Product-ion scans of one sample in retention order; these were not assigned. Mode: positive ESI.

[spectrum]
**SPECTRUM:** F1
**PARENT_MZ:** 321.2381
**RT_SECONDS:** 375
321.2379[1000]
319.2020[152]
319.1175[167]
303.1355[140]
279.0666[125]
247.0835[149]
155.0033[188]

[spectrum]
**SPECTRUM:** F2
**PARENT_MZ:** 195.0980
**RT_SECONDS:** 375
195.0966[1000]
191.9940[115]
178.0625[113]
172.9635[87]

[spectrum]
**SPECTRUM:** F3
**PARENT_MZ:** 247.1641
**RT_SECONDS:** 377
245.2021[320]
231.0957[194]
189.1239[176]
183.1171[117]
172.9909[185]
160.1153[117]
135.0262[198]
125.0947[234]
124.0899[1000]
124.0711[338]

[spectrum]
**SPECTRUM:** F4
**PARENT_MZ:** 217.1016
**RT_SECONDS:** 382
217.1042[1000]
215.0351[642]
140.0812[280]
135.1191[156]
105.0322[399]

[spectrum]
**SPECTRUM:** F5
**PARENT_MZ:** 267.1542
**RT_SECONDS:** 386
265.2068[877]
259.0857[1000]
251.2126[766]
251.1841[766]
240.8706[531]
223.2092[494]
152.0742[605]
149.1298[654]
123.0804[852]
95.0887[580]

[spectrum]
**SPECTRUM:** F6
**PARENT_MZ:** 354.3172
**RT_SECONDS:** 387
332.3005[331]
331.2982[1000]
313.3081[314]
297.2817[253]
295.2804[241]
276.2681[494]
181.0847[310]
177.0823[241]
131.0935[245]
105.0275[245]

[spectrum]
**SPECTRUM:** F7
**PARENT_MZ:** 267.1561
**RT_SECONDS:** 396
267.1523[1000]
251.1956[32]
245.0596[96]
245.0334[128]
210.0849[150]
209.1785[86]
209.0735[130]
201.0596[118]
178.1273[111]
106.0562[44]

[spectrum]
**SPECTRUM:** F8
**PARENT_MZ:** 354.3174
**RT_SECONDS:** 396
331.3109[948]
331.2675[592]
314.3004[400]
313.2780[1000]
311.1695[539]
233.0769[418]
230.1340[391]
195.0770[418]
174.1303[435]
117.0635[400]

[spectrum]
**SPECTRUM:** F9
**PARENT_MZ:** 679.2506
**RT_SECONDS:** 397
368.1510[10]
367.1382[40]
367.1013[11]
366.1380[238]
365.1356[1000]
339.1073[26]
338.1057[93]
337.1027[435]
337.0069[17]

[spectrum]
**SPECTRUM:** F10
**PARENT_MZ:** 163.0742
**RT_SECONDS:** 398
163.0741[1000]
105.0316[100]

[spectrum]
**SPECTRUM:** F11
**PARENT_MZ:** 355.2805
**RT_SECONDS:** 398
355.2788[1000]
349.3130[175]
331.3015[587]
314.2917[214]
249.2579[214]
243.2133[181]
215.1719[252]
161.1020[154]
117.0677[344]
113.0264[163]

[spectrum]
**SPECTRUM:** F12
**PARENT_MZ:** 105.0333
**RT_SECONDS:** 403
105.0345[1000]
105.0118[132]

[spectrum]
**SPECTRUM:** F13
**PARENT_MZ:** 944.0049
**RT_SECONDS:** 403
943.9969[1000]
760.8763[90]
628.9147[151]
542.1548[111]
365.1312[151]
364.9653[109]
308.1626[244]
267.1284[188]
239.1419[188]
169.0610[130]

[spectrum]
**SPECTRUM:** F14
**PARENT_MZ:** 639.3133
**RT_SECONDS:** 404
450.1825[45]
338.1039[234]
337.1042[625]
337.0302[111]
327.2103[79]
326.1949[128]
325.2844[40]
325.1951[1000]
325.1347[79]
218.1057[37]

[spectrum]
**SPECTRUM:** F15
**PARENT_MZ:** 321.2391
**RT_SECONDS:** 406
319.2209[1000]
319.1855[687]
319.0990[500]
293.1725[738]
286.2235[512]
247.1652[538]
153.8233[137]
146.0789[475]
145.0910[949]

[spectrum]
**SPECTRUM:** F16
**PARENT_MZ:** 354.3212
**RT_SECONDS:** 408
349.2935[345]
335.2985[281]
332.3117[552]
331.2983[1000]
313.2955[448]
125.1351[256]
117.0753[291]
107.0460[291]
95.0177[296]
77.0077[266]

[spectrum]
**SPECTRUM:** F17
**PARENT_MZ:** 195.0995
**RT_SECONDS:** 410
195.0987[1000]
172.9717[139]
167.0573[111]
136.0505[162]

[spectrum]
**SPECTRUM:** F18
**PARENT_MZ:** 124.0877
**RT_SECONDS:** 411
124.0871[1000]
107.0262[50]
82.0163[66]

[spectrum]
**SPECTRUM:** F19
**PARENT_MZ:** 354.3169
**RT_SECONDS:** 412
352.1590[194]
350.2900[198]
349.2756[194]
338.2534[267]
331.3038[1000]
313.3062[179]
313.2713[590]
310.1150[194]
167.1082[179]
139.1568[183]

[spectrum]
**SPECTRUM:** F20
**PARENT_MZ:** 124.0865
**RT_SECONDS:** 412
124.0898[1000]
79.0554[163]

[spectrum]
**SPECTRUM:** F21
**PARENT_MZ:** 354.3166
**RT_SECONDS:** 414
352.2105[335]
338.2421[301]
332.2968[460]
331.3073[965]
331.2692[693]
313.2901[1000]
276.2285[330]
222.0542[364]
217.1749[278]
95.0133[557]

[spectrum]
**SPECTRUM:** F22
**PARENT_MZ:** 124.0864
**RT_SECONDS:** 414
124.0881[1000]
124.0349[110]
124.0074[187]
123.0322[123]

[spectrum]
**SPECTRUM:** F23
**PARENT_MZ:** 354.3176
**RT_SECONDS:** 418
354.3229[1000]
332.3007[722]
331.3081[872]
331.2518[333]
331.2144[247]
313.2926[625]
211.1395[297]
147.0887[233]
139.1442[247]
95.0329[256]

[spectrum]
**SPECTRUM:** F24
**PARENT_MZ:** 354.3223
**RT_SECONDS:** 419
349.2971[490]
335.2833[186]
332.2973[1000]
331.2972[834]
331.2355[194]
313.2941[373]
215.1586[243]
160.9949[202]
121.0690[555]
99.0633[300]

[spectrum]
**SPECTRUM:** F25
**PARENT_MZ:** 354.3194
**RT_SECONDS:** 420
354.3141[1000]
352.3672[158]
352.2190[158]
332.3018[254]
331.3010[955]
320.1315[173]
313.3008[227]
166.0920[209]
165.1501[197]
147.0909[191]

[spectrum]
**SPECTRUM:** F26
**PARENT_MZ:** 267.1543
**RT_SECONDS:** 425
265.2612[1000]
265.1208[522]
245.0500[537]
220.8915[377]
141.1241[725]
113.0949[710]

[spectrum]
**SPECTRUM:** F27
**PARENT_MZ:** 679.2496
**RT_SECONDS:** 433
367.1321[29]
366.1397[206]
366.0728[16]
365.1354[1000]
364.9983[13]
339.0955[13]
338.1081[85]
337.1016[455]
336.9737[11]
243.0901[15]

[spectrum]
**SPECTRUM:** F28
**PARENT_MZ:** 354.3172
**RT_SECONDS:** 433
354.3190[1000]
352.3263[133]
352.2216[123]
333.2810[102]
332.3083[293]
331.3056[378]
331.2731[143]
331.2437[153]
218.8372[102]
147.0756[104]

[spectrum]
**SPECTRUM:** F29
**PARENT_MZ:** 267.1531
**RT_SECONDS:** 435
267.1566[1000]
265.2535[136]
251.1952[51]
245.0496[38]
214.8679[45]
212.0245[134]
195.1073[96]
193.1106[83]
130.0725[119]
95.0294[78]

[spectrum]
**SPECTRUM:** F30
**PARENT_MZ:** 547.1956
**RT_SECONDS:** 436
365.1342[40]
343.0148[20]
338.1072[161]
338.0516[26]
338.0156[22]
337.9911[27]
337.1022[1000]
261.1064[24]
233.0786[184]
233.0477[25]

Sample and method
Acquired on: maXis
Study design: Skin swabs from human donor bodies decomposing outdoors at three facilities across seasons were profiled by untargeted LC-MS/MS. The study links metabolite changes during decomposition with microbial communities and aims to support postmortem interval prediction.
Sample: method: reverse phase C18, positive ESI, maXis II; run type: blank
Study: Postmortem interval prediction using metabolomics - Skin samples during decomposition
